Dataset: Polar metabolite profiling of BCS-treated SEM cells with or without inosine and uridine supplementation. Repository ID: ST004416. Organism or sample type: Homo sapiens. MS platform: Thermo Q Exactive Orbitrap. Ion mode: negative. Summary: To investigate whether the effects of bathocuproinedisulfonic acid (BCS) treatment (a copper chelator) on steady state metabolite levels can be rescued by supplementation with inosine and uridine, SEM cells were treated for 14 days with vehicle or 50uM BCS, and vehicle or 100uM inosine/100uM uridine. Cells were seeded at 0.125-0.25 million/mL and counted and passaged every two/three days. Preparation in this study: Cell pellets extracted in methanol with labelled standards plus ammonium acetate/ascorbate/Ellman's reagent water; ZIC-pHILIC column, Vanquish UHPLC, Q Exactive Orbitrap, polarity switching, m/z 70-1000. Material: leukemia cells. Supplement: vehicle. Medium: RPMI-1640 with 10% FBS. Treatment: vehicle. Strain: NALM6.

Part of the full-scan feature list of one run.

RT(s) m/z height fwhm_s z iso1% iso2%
281 395.007 4.3e6 18 - - -
281 201.022 4.0e6 97 - - -
281 189.980 2.2e6 7 - - -
283 257.872 8.6e6 14 - - -
283 162.003 7.1e6 83 - - -
283 139.987 4.2e6 79 - - -
283 138.944 1.8e6 8 - - -
284 151.982 8.4e6 16 - - -
284 228.979 6.1e6 93 - - -
284 257.876 3.8e6 9 - - -
284 277.990 2.5e6 15 - - -
285 258.097 3.5e6 7 - - -
286 584.977 3.9e6 14 - - -
286 94.996 3.6e6 7 - - -
286 138.993 3.3e6 13 - - -
288 138.990 5.8e6 9 - - -
288 379.007 2.9e6 15 - - -
288 258.008 2.6e6 8 - - -
288 395.015 1.9e6 5 - - -
289 89.024 2.0e7 9 - - -
289 422.996 3.3e6 10 - - -
289 137.106 2.2e6 12 - - -
289 138.993 1.9e6 16 - - -
291 130.089 4.2e6 16 - - -
292 427.940 2.2e6 25 - - -
294 245.972 3.5e6 6 - - -
294 147.031 2.6e6 15 - - -
295 181.993 2.6e6 43 - - -
298 594.978 4.8e6 52 - - -
300 258.095 2.5e6 13 - - -
301 94.996 2.1e6 12 - - -
307 106.997 2.0e6 14 - - -
308 151.982 3.8e6 42 - - -
309 395.015 2.1e6 7 - - -
310 153.994 5.1e6 20 - - -
310 395.172 3.1e6 27 - - -
310 138.003 1.9e6 36 - - -
316 110.992 1.3e7 25 - - -
318 257.870 2.4e6 14 - - -
319 87.885 9.1e6 22 - - -
322 153.993 3.3e6 29 - - -
326 177.041 3.7e6 21 - - -
326 173.010 2.6e6 6 - - -
328 394.750 2.0e6 9 - - -
329 99.009 2.9e6 8 - - -
331 129.021 1.5e7 8 - - -
336 99.009 7.5e6 7 - - -
337 129.021 2.0e7 8 - - -
337 102.020 2.1e6 30 - - -
338 89.024 3.4e7 37 - - -
338 143.000 1.2e7 12 - - -
338 233.031 7.9e6 32 1 10 -
338 83.014 2.0e6 21 - - -
339 85.029 3.1e6 27 - - -
339 153.994 2.4e6 35 - - -
340 362.993 2.4e6 47 - - -
341 173.010 1.5e7 28 1 8 -
341 289.037 5.8e6 30 - - -
341 190.037 5.5e6 23 - - -
341 390.037 2.9e6 23 - - -
341 145.016 2.8e6 28 - - -
343 112.989 6.9e6 27 1 5 -
343 111.010 6.4e6 28 - - -
345 143.000 1.2e7 16 1 8 -
345 191.021 7.7e6 33 - - -
345 347.026 2.3e6 21 - - -
346 391.033 1.3e7 24 1 13 -
346 409.043 5.3e6 21 1 17 -
346 275.013 2.5e6 66 - - -
346 139.991 2.3e6 15 - - -
347 129.021 1.9e7 15 - - -
360 114.057 8.1e6 12 - - -
364 114.057 7.9e6 9 1 7 -
366 128.037 4.9e6 14 - - -
368 812.923 3.9e6 96 - - -
369 122.992 2.1e6 8 - - -
373 275.022 4.0e6 10 - - -
373 143.000 3.2e6 7 - - -
373 159.012 2.6e6 5 - - -
374 128.037 1.7e7 16 1 5 -
374 275.041 4.1e6 14 1 13 -
376 138.987 9.2e6 25 - - -
376 146.047 3.0e6 14 - - -
377 586.993 6.7e6 23 1 23 10
377 143.000 3.0e6 17 - - -
379 364.991 5.4e6 15 - - -
379 189.022 2.2e6 10 - - -
381 75.009 5.9e6 10 1 2 -
382 391.033 2.6e7 17 1 13 3
382 305.032 1.1e7 15 1 10 3
382 304.036 2.7e6 14 - - -
382 303.036 2.3e6 27 - - -
383 191.021 5.0e7 18 1 7 1
383 105.020 1.9e7 12 1 3 -
383 383.047 1.4e7 14 1 14 4
383 390.037 6.5e6 15 - - -
383 219.032 3.6e6 13 1 7 -
383 99.009 3.4e6 29 - - -
383 190.095 2.6e6 13 - - -
384 261.061 4.1e7 20 1 12 2
